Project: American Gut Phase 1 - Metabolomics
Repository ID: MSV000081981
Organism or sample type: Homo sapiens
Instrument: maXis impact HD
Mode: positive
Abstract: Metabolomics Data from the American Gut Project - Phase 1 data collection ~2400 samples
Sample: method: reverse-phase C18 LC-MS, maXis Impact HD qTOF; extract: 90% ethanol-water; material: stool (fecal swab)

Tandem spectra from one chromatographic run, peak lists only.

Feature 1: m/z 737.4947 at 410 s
#MZ	I
507.2778	1
735.4887	100
737.4929	10

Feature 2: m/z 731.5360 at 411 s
#MZ	I
89.0575	6
133.0840	7
177.1113	2
255.2305	100
256.2339	15
257.2376	2
507.2794	1
713.5056	9
714.5097	4
715.5123	1
731.5353	29

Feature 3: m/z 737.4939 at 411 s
#MZ	I
735.4882	100
737.4946	10

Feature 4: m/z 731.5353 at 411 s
#MZ	I
89.0574	5
133.0841	7
177.1099	2
255.2307	100
256.2340	17
257.2376	2
507.2756	1
713.5053	6
714.5103	2
731.5372	15

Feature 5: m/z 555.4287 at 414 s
#MZ	I
89.0570	3
133.0838	4
177.1084	1
255.2305	100
256.2339	18
257.2369	2
537.3994	13
538.4029	5
539.4053	1
555.4291	7

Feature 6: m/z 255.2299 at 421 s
#MZ	I
109.0983	3
112.1200	4
158.1537	3
163.1422	3
228.0867	3
239.1436	3
255.2292	100

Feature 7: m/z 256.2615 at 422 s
#MZ	I
88.0723	6
89.0535	1
102.0889	1
116.1108	1
122.1007	2
130.1164	1
146.0693	1
159.1166	2
169.8412	3
172.1564	1
197.1853	1
215.2199	2
215.2590	1
256.2609	100

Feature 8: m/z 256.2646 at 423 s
#MZ	I
81.0685	1
83.0827	2
86.0587	1
88.0716	5
102.0875	2
117.0645	1
135.1131	1
137.0756	1
144.1027	2
203.0122	1
214.2099	2
253.9638	1
256.2611	100

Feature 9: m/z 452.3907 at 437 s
#MZ	I
89.0576	38
91.0573	9
97.0981	9
98.9815	24
109.0988	8
133.0877	13
134.0937	14
195.1232	8
239.1412	19
289.8269	8
435.2890	8
435.3674	100
436.3752	12
452.3947	13

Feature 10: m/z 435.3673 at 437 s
#MZ	I
86.0585	13
89.0571	73
98.9827	100
133.0799	31
151.0857	14
175.1314	19
198.9843	26
276.9013	19
363.2963	14
377.2747	29
378.2650	15
417.3414	13
433.2930	16
435.3632	62

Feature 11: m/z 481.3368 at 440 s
#MZ	I
87.0411	3
89.0578	17
124.0786	3
133.0845	17
177.1112	8
210.1124	2
221.1394	4
239.2375	5
283.1762	3
283.2626	100
284.2651	19
353.2201	3
461.3629	3
479.3280	11

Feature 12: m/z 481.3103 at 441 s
#MZ	I
80.0519	3
87.0426	4
89.0577	17
131.0707	2
133.0858	18
155.0988	3
177.1110	13
221.1376	3
239.2339	5
283.2618	100
284.2662	18
285.2707	2
479.3277	4
481.3057	92

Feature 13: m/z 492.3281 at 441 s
#MZ	I
81.0677	3
85.0994	5
89.0587	17
95.0824	4
121.1015	4
133.0844	18
166.0874	4
171.1370	5
177.1097	3
221.1402	4
239.2321	8
283.2615	100
284.2636	28
489.4409	5

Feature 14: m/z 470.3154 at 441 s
#MZ	I
89.0589	7
95.0826	6
97.0972	4
133.0844	7
166.0897	3
177.1060	4
188.0997	9
239.2364	8
283.2625	100
284.2625	24
285.2708	3
307.2090	3
427.2729	4
470.3150	11

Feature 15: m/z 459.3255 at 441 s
#MZ	I
85.0979	3
87.0427	3
89.0583	16
133.0848	25
155.0981	3
175.0983	3
177.1097	15
199.1230	3
283.1733	3
283.2619	100
284.2657	25
285.2668	3
415.3484	3
457.3484	84

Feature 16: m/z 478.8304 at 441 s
#MZ	I
89.0578	15
91.0550	2
102.0683	3
124.0844	3
133.0835	12
134.0896	2
177.1068	2
210.1056	3
239.2329	6
265.1593	2
283.2618	100
284.2630	15
443.3499	5
470.8138	3

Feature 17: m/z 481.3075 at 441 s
#MZ	I
89.0575	10
102.0675	2
131.0690	2
133.0845	12
155.0958	2
177.1107	4
221.1332	4
239.2385	3
283.2618	69
284.2640	12
285.2668	2
470.3158	3
479.3400	4
481.3057	100

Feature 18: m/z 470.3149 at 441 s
#MZ	I
89.0534	3
99.1169	2
123.1133	3
133.0828	8
177.1079	4
185.0292	3
188.1026	4
239.2352	6
240.2446	3
283.2627	100
284.2650	8
351.2078	4
351.7073	3
470.3217	6

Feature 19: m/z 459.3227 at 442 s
#MZ	I
87.0385	4
89.0578	21
95.0827	3
124.0805	3
133.0832	19
175.0947	4
177.1110	16
199.1289	3
239.2332	3
283.2628	100
284.2648	19
285.2675	4
340.2034	2
457.3510	42

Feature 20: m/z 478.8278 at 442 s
#MZ	I
89.0571	10
95.0833	5
133.0847	16
155.1000	5
166.0903	3
177.1088	12
251.0799	3
283.2618	100
284.2641	19
285.2644	4
351.1966	4
429.2822	3
443.3557	5
468.8162	3

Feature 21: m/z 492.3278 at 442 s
#MZ	I
85.0995	4
89.0566	10
95.0835	7
109.0971	2
133.0831	11
144.0737	3
166.0538	3
177.1096	4
221.1348	3
239.2394	4
248.7473	3
283.2616	100
284.2673	18
339.2686	3

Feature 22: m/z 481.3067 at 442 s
#MZ	I
87.0440	3
89.0576	11
95.0842	2
131.0672	2
133.0849	9
144.0763	2
155.0972	4
177.1091	5
239.2351	2
283.2612	58
284.2650	12
285.2632	2
479.3406	3
481.3061	100

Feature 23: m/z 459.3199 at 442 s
#MZ	I
85.0978	4
87.0433	5
89.0589	30
133.0835	24
155.0974	4
177.1101	20
199.1182	5
221.1392	5
239.2356	6
283.2616	100
284.2647	21
285.2623	4
456.2761	4
457.3442	22

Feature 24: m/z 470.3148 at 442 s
#MZ	I
89.0561	4
95.0856	7
97.0997	5
133.0849	8
151.0223	3
166.0884	6
177.1098	4
221.1343	4
239.2366	7
283.2611	100
284.2663	22
285.2646	4
407.2729	4
470.3191	4

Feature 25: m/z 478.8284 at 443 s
#MZ	I
85.0991	6
89.0586	11
133.0841	14
177.1096	6
221.1333	7
239.2341	5
255.2386	5
283.2291	5
283.2622	100
284.2672	17
317.2134	3
351.7049	3
365.2555	4
444.3452	4

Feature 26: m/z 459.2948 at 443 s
#MZ	I
83.0824	4
87.0400	5
89.0579	30
109.0982	3
133.0831	21
166.0891	3
175.0977	3
177.1095	18
221.1348	5
283.1800	3
283.2621	100
284.2671	17
457.3493	6
459.2939	83

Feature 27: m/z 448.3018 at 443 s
#MZ	I
89.0580	10
95.0825	9
98.9810	23
102.0649	8
105.0748	7
165.1658	6
183.1671	11
188.1008	7
239.2356	9
243.1582	8
283.2629	100
284.2627	18
411.3641	6
445.4039	8

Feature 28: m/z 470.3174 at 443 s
#MZ	I
78.0386	5
83.0824	7
85.1023	12
89.0570	10
109.1018	5
133.0845	14
159.0903	8
188.0683	7
221.2228	5
243.2160	5
283.2614	100
284.2684	24
453.3208	6
470.3157	11

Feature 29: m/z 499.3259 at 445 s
#MZ	I
81.0681	6
93.0635	4
149.1273	5
218.0891	5
221.1332	7
257.2355	5
261.2538	5
283.2633	10
321.2840	6
441.3288	8
443.3661	4
496.3003	5
497.3328	10
499.3226	100

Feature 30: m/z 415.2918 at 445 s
#MZ	I
81.0684	6
85.0988	7
89.0566	21
109.1025	11
131.0648	6
133.0835	22
177.1122	11
235.2413	13
283.2626	100
284.2668	18
296.2759	7
355.2791	6
412.7592	12
413.3250	10

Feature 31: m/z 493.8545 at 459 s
#MZ	I
85.0968	17
89.0577	45
99.1142	10
117.0907	10
133.0851	17
134.0859	10
172.1147	9
177.1127	21
219.1180	11
283.2627	100
284.2686	19
285.2717	8
310.2838	10
485.8458	10

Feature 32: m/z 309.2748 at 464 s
#MZ	I
94.0750	8
99.0393	9
111.0790	8
111.1167	7
119.0759	8
131.0861	7
154.1035	10
171.1129	8
178.0724	6
188.1182	6
241.1895	9
265.2492	7
307.2148	7
309.2745	100

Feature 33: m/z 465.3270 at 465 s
#MZ	I
89.0646	8
93.0669	8
163.1510	7
267.1563	7
283.2628	14
297.2757	14
300.3013	8
319.9454	6
405.3004	10
406.3033	6
427.3505	6
447.3652	11
463.3348	10
465.3212	100

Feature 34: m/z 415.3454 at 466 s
#MZ	I
109.1010	10
111.0757	6
145.8748	7
153.1313	7
222.8537	6
245.9726	8
297.2794	7
309.2390	7
309.2772	100
310.2814	35
355.2915	7
371.3003	6
413.2656	6
413.3396	9

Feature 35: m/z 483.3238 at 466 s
#MZ	I
81.0685	1
87.0427	2
142.0897	1
145.1007	1
239.0387	1
479.3943	1
481.2675	2
481.3502	100

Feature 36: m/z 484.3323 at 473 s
#MZ	I
81.0686	7
89.0566	26
95.0836	7
125.1285	7
128.0774	7
133.0859	9
164.0992	8
188.0988	9
227.1995	9
267.2669	11
311.2915	100
312.3013	32
481.3460	7
482.3685	13

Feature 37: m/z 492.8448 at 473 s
#MZ	I
83.0843	5
89.0568	13
97.0995	3
133.0846	22
134.0862	3
171.1372	8
177.1131	8
199.1298	3
227.1996	9
268.2761	2
297.2736	8
311.2939	100
312.2976	21
313.3039	3

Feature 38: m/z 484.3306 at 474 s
#MZ	I
89.0567	14
95.0831	8
131.0718	5
188.1001	6
267.2626	7
268.2641	6
283.1800	7
309.1887	6
311.2906	100
312.2959	36
333.1931	6
421.2318	6
481.3429	13
482.3507	13

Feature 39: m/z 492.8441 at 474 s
#MZ	I
87.0407	2
89.0573	11
95.0857	3
133.0843	14
177.1096	10
199.1715	5
221.1321	3
227.2009	3
265.1664	4
267.2623	4
297.2866	4
311.2943	100
312.2977	16
313.3002	3

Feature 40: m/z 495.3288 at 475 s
#MZ	I
87.0419	2
89.0567	29
97.0971	2
133.0840	24
146.0915	2
155.0984	4
171.1356	2
177.1095	12
227.2032	5
267.2663	4
310.1986	3
311.2929	100
312.2958	28
495.3221	76

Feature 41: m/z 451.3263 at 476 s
#MZ	I
85.1005	11
89.0570	24
123.1106	8
133.0851	23
155.0973	5
171.1315	7
177.1083	11
227.2030	6
228.2052	6
265.1578	5
267.2704	14
311.2939	100
312.2986	24
449.3358	7

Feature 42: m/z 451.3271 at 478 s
#MZ	I
89.0570	28
133.0843	65
137.1345	10
171.1353	8
177.1105	19
183.1736	14
220.9860	9
221.1373	7
227.1887	6
247.2435	8
265.1670	8
311.2912	100
312.2956	18
371.2329	6

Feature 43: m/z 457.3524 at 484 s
#MZ	I
97.0659	8
99.1141	7
102.0663	8
119.0833	9
135.9086	9
144.0887	8
155.1021	8
267.2641	8
289.2618	7
311.2930	100
312.2944	25
429.3607	7
454.3145	17
457.3559	93

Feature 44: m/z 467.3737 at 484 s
#MZ	I
98.9812	6
108.0737	5
126.0109	7
165.1620	5
209.1886	6
255.2287	6
299.0682	5
303.1493	4
331.1661	5
431.1327	6
434.9656	5
465.2872	6
465.3387	7
467.3672	100

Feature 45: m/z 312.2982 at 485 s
#MZ	I
85.1022	4
95.0845	7
100.0728	4
109.0962	4
137.1297	4
157.1257	5
188.8772	6
199.1738	4
239.2185	4
242.2797	5
270.2732	4
285.1756	4
295.1474	4
312.2944	100

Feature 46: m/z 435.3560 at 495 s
#MZ	I
93.0603	5
98.9823	100
109.0985	5
116.9922	8
163.1149	6
179.0996	5
213.0070	5
232.1826	6
233.1380	7
248.2365	6
311.2346	5
311.2922	24
312.3051	13
433.2969	4

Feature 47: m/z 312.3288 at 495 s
#MZ	I
95.0824	4
109.0997	4
183.1105	4
185.1348	4
192.8446	6
239.2352	3
243.2126	5
253.1770	5
295.1664	7
310.0806	6
310.7378	3
312.3275	100

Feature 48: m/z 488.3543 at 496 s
#MZ	I
87.0409	32
89.0575	96
96.9155	15
102.0642	22
124.0802	16
133.0851	100
155.1023	37
177.1099	81
199.1187	38
221.1432	42
309.1937	16
325.3125	27
377.0881	18
485.3682	30

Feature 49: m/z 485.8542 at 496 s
#MZ	I
89.0552	20
117.0872	10
125.1293	7
133.0842	20
144.0679	7
166.0926	12
177.1140	18
210.1083	7
254.1392	8
255.2350	12
287.1860	10
478.3431	7
482.3556	13
483.3652	100

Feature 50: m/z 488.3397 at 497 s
#MZ	I
89.0579	100
97.0973	30
133.0826	88
146.1041	41
177.1178	69
188.0947	58
199.1676	54
200.1311	32
221.1393	42
227.1981	42
351.2043	38
362.2253	35
477.2834	31
486.8076	35

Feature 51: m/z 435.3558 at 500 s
#MZ	I
87.0635	5
98.9832	100
116.9936	12
136.1175	5
149.1288	5
182.9982	5
194.9997	5
196.9915	5
210.0415	9
210.9868	7
227.1654	5
241.1555	5
394.2935	7
433.2998	7

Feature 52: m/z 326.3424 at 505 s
#MZ	I
77.0839	6
95.0857	6
115.0716	6
187.2267	8
195.1701	5
213.2417	8
243.1656	4
282.2846	5
284.2892	20
285.2520	3
285.2917	12
324.3277	4
326.3440	100

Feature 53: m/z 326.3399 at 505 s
#MZ	I
85.0985	9
131.0884	10
140.9749	9
159.1136	5
203.1478	6
215.1777	6
279.2766	6
284.2913	100
285.2910	23
324.3549	8
326.3370	76

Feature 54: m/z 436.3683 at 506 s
#MZ	I
98.9828	100
123.0820	4
164.0841	4
170.1673	4
196.9706	5
197.0064	5
210.9905	4
227.2044	6
251.0732	4
267.1740	4
297.1898	4
363.2485	4
391.4037	4
434.2941	8

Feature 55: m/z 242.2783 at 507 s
#MZ	I
85.0997	17
122.1054	5
169.0894	3
242.2811	100

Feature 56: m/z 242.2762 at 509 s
#MZ	I
85.1016	100
176.1546	39
191.0288	27
223.2034	45

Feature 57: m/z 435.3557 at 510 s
#MZ	I
98.9822	100
116.9939	11
176.9842	5
180.9820	5
196.9667	6
197.0103	16
214.9857	6
227.1815	5
229.0003	5
247.0136	4
267.0628	5
271.2609	5
282.1625	5
433.2926	12

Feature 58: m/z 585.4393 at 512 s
#MZ	I
81.0666	8
87.0422	5
95.0872	4
205.1133	5
343.3396	4
345.3526	11
465.3971	6
525.4260	4
582.3986	16
582.9063	26
582.9544	5
583.4099	22
583.9186	5
585.4332	100

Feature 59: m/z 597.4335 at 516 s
#MZ	I
117.0904	21
149.1344	18
200.1230	14
227.1981	100
228.2022	25
255.2329	12
339.3388	21
408.7840	12
417.3503	16
477.3914	12
537.4114	17
594.4869	14
595.3848	35
597.4265	16

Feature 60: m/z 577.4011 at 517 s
#MZ	I
89.0573	7
101.0569	7
117.0876	13
127.0764	9
175.1306	16
189.1217	8
199.1742	8
227.1999	100
339.3276	49
352.2348	10
367.2772	7
487.3066	7
574.3636	14
575.3702	22

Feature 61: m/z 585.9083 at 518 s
#MZ	I
95.0841	8
97.0992	13
109.1010	14
139.1075	9
183.1702	8
227.2001	100
228.2041	21
230.1561	8
255.2287	25
279.2663	8
525.4149	10
582.4021	12
583.4059	8
585.9167	29

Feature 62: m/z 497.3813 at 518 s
#MZ	I
87.0413	11
98.9825	22
109.0983	5
136.0353	9
141.0612	7
151.1413	6
160.0713	9
167.1774	5
221.2226	7
457.3412	8
494.5677	64
495.5647	31
495.8488	7
497.3852	100

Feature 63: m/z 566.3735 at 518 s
#MZ	I
166.1282	9
183.1722	8
199.1682	8
227.1992	100
281.2947	12
282.2746	15
283.2618	11
283.2865	13
310.3081	31
311.2952	13
345.3033	8
355.2604	9
564.3720	10
566.3781	72

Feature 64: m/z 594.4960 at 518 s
#MZ	I
87.0407	13
117.0904	13
173.1477	8
211.1536	7
270.9835	7
310.3079	11
311.2880	13
339.3237	100
340.3269	31
577.4670	35
578.4784	7
591.4207	9
591.4820	7
592.4279	9

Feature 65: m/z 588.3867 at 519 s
#MZ	I
87.0409	13
95.0838	15
115.1082	14
117.0886	34
175.1383	10
227.1987	65
228.1941	16
291.2195	13
345.3462	14
465.3931	13
525.4249	13
585.9088	28
586.4275	11
588.3900	100

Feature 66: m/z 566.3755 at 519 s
#MZ	I
87.0439	10
123.1139	12
199.1528	13
227.1983	94
228.2027	22
251.1510	10
255.2228	12
282.2778	21
283.2576	15
283.2847	11
310.3101	51
563.3314	16
564.3880	14
566.3788	100

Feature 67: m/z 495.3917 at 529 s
#MZ	I
85.0984	14
97.1017	15
98.9823	100
100.0823	7
116.9946	14
125.1289	8
167.1373	9
199.1658	8
265.2612	7
267.1694	13
287.1094	8
311.2868	9
435.3578	24
493.4300	8

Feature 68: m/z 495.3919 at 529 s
#MZ	I
91.0704	4
98.9816	100
111.1125	5
125.1315	6
165.1560	5
171.1335	5
196.1788	4
266.2504	5
267.1734	19
339.2743	4
433.3547	4
435.2740	5
435.3625	11
442.2236	4

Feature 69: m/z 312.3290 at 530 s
#MZ	I
81.0657	63
193.1974	67
237.0017	37
237.1182	69
239.1490	39
248.2094	82
310.3081	100

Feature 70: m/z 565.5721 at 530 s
#MZ	I
117.0905	19
175.1294	9
281.2890	13
282.2780	100
283.2817	26
299.3062	11
309.3275	20
310.3112	53
311.3163	11
312.3197	11
327.3354	22
562.3332	10
563.3596	13
565.5682	70

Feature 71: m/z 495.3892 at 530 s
#MZ	I
87.0477	4
95.0867	5
98.9825	100
135.1154	7
149.0210	4
169.1926	4
195.1271	4
267.1746	14
377.2863	4
435.3557	19
465.3853	5
492.2792	5
493.2469	5
493.5498	6

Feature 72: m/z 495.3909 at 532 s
#MZ	I
86.1035	4
98.9820	100
116.9923	18
133.0894	3
143.0876	3
153.1286	3
164.1290	5
267.1749	10
268.1707	5
309.1281	3
311.1726	3
360.3878	4
435.3568	11
436.3440	5

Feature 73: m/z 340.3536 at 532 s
#MZ	I
86.0504	30
98.1029	18
114.0864	19
130.0752	18
149.1337	17
170.1444	29
177.1257	15
227.1360	24
242.2454	19
282.2765	38
302.0726	23
338.3385	100

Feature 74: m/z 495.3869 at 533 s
#MZ	I
81.0670	3
87.0420	6
98.9822	100
116.9889	3
125.0958	5
159.0632	4
199.1707	4
217.1934	3
242.2850	3
267.1732	20
268.2943	4
435.3622	11
478.4951	4
493.5013	4

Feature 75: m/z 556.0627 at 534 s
#MZ	I
80.9201	17
81.0307	35
99.0780	17
117.0904	100
124.0854	35
175.1349	53
186.1209	42
204.1494	18
227.2002	28
228.1989	24
233.1696	15
244.1608	19
255.2270	16
554.4243	30

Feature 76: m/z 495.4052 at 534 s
#MZ	I
87.0443	8
95.0812	8
98.9823	100
117.0522	5
123.1212	5
163.1572	4
255.2313	4
267.1692	22
311.2675	5
315.1411	5
435.3598	33
457.3390	12
476.3953	4
478.3951	5

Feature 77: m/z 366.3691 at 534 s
#MZ	I
83.0819	83
87.0380	56
97.0958	100
133.0784	88
138.1274	71
186.1812	61
193.1722	63
341.3139	51
364.6551	44

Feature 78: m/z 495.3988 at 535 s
#MZ	I
98.9825	100
99.0800	5
116.9929	17
121.0117	8
233.1805	6
265.2469	6
266.2568	6
267.1693	16
268.1759	12
435.3618	9
436.3632	14
465.3689	5
493.2169	6
493.4751	8

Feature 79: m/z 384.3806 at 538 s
#MZ	I
83.0834	8
87.0407	6
97.0633	7
175.1355	11
179.1886	10
181.1452	7
255.1040	8
283.1515	9
338.3421	33
366.3665	18
382.4302	15
384.3820	100

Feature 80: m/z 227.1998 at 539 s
#MZ	I
226.2157	6
227.2008	100

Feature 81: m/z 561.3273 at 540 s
#MZ	I
124.0837	8
125.0897	5
281.2912	13
282.2779	73
283.2745	8
299.3053	7
309.3213	12
310.1101	3
310.3099	100
311.3102	7
327.3340	12
515.3153	5
559.3851	19
561.3242	17

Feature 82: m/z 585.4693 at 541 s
#MZ	I
99.0784	15
117.0867	14
195.1365	10
365.3266	8
366.2304	9
367.2572	10
415.2386	10
419.1292	10
565.5446	9
582.4142	16
582.4741	15
583.4518	26
583.7121	9
585.4681	100

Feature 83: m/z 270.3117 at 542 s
#MZ	I
113.0611	7
115.0702	8
209.1804	5
227.1965	6
228.0952	11
270.3156	100

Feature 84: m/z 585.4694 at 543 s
#MZ	I
117.0892	8
135.1141	9
160.1095	8
215.1479	6
251.0472	9
280.3056	8
283.2659	8
313.1991	7
371.2372	6
531.2314	8
564.5605	7
565.4353	6
582.0771	8
585.4654	100

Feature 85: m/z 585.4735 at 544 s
#MZ	I
115.0686	18
117.0883	15
118.0924	19
145.0735	11
215.1427	15
227.1955	14
233.1688	12
256.2586	13
342.2376	13
475.1814	14
582.3825	12
583.4623	19
583.5422	15
585.4656	100

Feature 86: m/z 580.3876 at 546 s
#MZ	I
118.0924	20
151.1496	19
155.1027	21
165.1263	23
175.1383	20
227.1898	19
233.1707	18
255.2387	41
282.2751	23
310.3123	34
332.7608	19
577.4371	33
577.9112	25
580.3922	100

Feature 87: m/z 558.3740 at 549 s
#MZ	I
95.0816	16
124.0834	43
145.0997	16
175.1302	16
177.1043	16
255.2300	16
262.2628	20
283.2702	15
495.3929	17
513.3803	21
542.4173	17
555.4310	19
556.3765	31
558.3780	100

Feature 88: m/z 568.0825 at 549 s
#MZ	I
117.0884	11
175.1313	4
233.1698	5
281.2931	19
282.2782	100
283.2793	31
299.3066	19
300.3032	4
309.3275	14
310.3104	88
311.3119	14
327.3338	18
565.5671	61
566.5720	34

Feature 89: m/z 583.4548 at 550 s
#MZ	I
101.0530	13
117.0858	10
118.0920	14
215.1431	14
233.1737	12
273.1892	21
283.2538	10
291.3112	11
339.2901	10
358.2795	12
564.5724	13
580.3903	27
581.4475	14
583.4565	100

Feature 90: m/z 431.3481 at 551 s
#MZ	I
97.0992	4
98.9817	100
152.0790	5
165.0551	7
165.0913	7
167.0397	4
167.0682	16
168.0708	5
179.0639	4
179.1066	4
319.2148	4
413.3401	5
429.3758	14
431.3503	72

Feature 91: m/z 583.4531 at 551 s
#MZ	I
117.0870	6
157.1061	4
175.1337	7
185.1190	5
243.1191	4
267.1687	4
273.1909	5
283.2636	4
296.1362	4
563.5498	5
580.3752	4
581.2700	5
581.4406	100
583.4514	39
